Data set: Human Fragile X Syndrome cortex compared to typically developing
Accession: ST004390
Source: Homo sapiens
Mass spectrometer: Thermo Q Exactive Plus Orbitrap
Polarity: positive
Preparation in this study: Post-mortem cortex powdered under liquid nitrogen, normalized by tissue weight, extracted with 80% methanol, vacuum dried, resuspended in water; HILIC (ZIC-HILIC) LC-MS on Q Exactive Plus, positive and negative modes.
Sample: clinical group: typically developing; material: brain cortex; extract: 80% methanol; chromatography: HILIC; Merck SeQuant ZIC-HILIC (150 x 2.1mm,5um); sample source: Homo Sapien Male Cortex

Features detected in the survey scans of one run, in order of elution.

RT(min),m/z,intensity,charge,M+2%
2.43,576.571,1.3e5,-,-
2.43,423.130,8.7e4,-,-
2.43,183.095,8.4e4,-,-
2.43,158.082,6.9e4,-,-
2.43,140.071,6.0e4,-,-
2.43,209.107,5.2e4,-,-
2.43,282.279,4.8e4,-,-
2.45,146.063,3.8e5,-,-
2.45,124.076,1.6e5,-,-
2.45,303.074,6.5e4,-,-
2.45,134.060,5.9e4,-,-
2.45,232.064,5.8e4,-,-
2.45,191.111,5.6e4,-,-
2.48,133.086,5.0e5,-,-
2.48,253.128,8.7e4,-,-
2.48,248.091,7.4e4,-,-
2.48,196.154,6.3e4,-,-
2.48,298.347,5.6e4,-,-
2.48,298.274,4.1e4,-,-
2.50,136.022,4.2e5,-,-
2.50,110.060,2.3e5,-,-
2.50,214.052,6.8e4,-,-
2.53,173.078,1.9e5,-,-
2.53,102.055,7.0e4,-,-
2.53,189.052,5.4e4,-,-
2.53,178.107,5.0e4,-,-
2.53,112.051,3.9e4,-,-
2.53,234.185,3.6e4,-,-
2.55,99.056,4.3e4,-,-
2.55,200.128,3.6e4,-,-
2.57,133.032,2.7e5,-,-
2.57,145.069,1.5e5,-,-
2.57,152.054,4.2e4,-,-
2.57,215.094,3.3e4,-,-
2.60,174.112,1.3e5,-,-
2.60,169.097,1.1e5,-,-
2.60,130.123,3.6e4,-,-
2.62,119.086,4.7e5,-,-
2.62,107.071,1.7e5,-,-
2.62,151.090,5.5e4,-,-
2.65,103.956,4.4e5,-,-
2.65,226.913,1.3e5,-,-
2.65,132.066,5.6e4,-,-
2.65,151.091,5.0e4,-,-
2.65,93.070,4.1e4,-,-
2.65,148.133,3.7e4,-,-
2.67,298.097,6.4e4,-,-
2.67,180.066,4.5e4,-,-
2.70,191.085,3.0e5,-,-
2.70,206.139,2.8e5,-,-
2.70,182.075,1.3e5,-,-
2.70,214.052,9.9e4,-,-
2.70,183.113,8.2e4,-,-
2.70,105.034,7.8e4,-,-
2.70,131.082,4.9e4,-,-
2.70,663.452,4.5e4,-,-
2.70,155.081,4.0e4,-,-
2.72,104.053,3.5e5,-,-
2.72,140.011,6.4e4,-,-
2.72,115.063,5.5e4,-,-
2.72,297.242,5.4e4,-,-
2.72,120.089,5.1e4,-,-
2.74,132.044,1.0e5,-,-
2.74,286.143,9.0e4,-,-
2.74,251.048,7.1e4,-,-
2.77,172.112,5.9e5,-,-
2.77,558.560,4.3e5,-,-
2.77,278.038,4.0e5,-,-
2.77,183.185,3.6e5,-,-
2.77,243.185,3.6e5,-,-
2.77,290.074,3.0e5,-,-
2.77,435.166,2.9e5,-,-
2.77,131.064,2.8e5,-,-
2.77,423.130,2.5e5,-,-
2.77,114.128,2.4e5,-,-
2.77,409.271,2.3e5,-,-
2.77,143.118,2.0e5,-,-
2.77,284.294,1.8e5,-,-
2.77,411.094,1.8e5,-,-
2.77,129.048,1.8e5,-,-
2.77,99.092,1.6e5,-,-
2.77,133.076,1.5e5,-,-
2.77,437.164,1.5e5,-,-
2.77,85.076,1.5e5,-,-
2.77,182.190,1.4e5,-,-
2.77,352.182,1.3e5,-,-
2.77,183.095,1.2e5,-,-
2.77,129.066,9.8e4,-,-
2.77,548.539,9.6e4,-,-
2.77,173.074,8.5e4,-,-
2.77,202.122,7.7e4,-,-
2.77,130.065,7.3e4,-,-
2.77,123.092,6.6e4,-,-
2.77,151.087,5.9e4,-,-
2.77,180.138,5.0e4,-,-
2.77,128.082,3.8e4,-,-
2.79,168.069,3.0e5,-,-
2.79,143.081,2.6e5,-,-
2.79,156.042,1.5e5,-,-
2.79,120.102,1.1e5,-,-
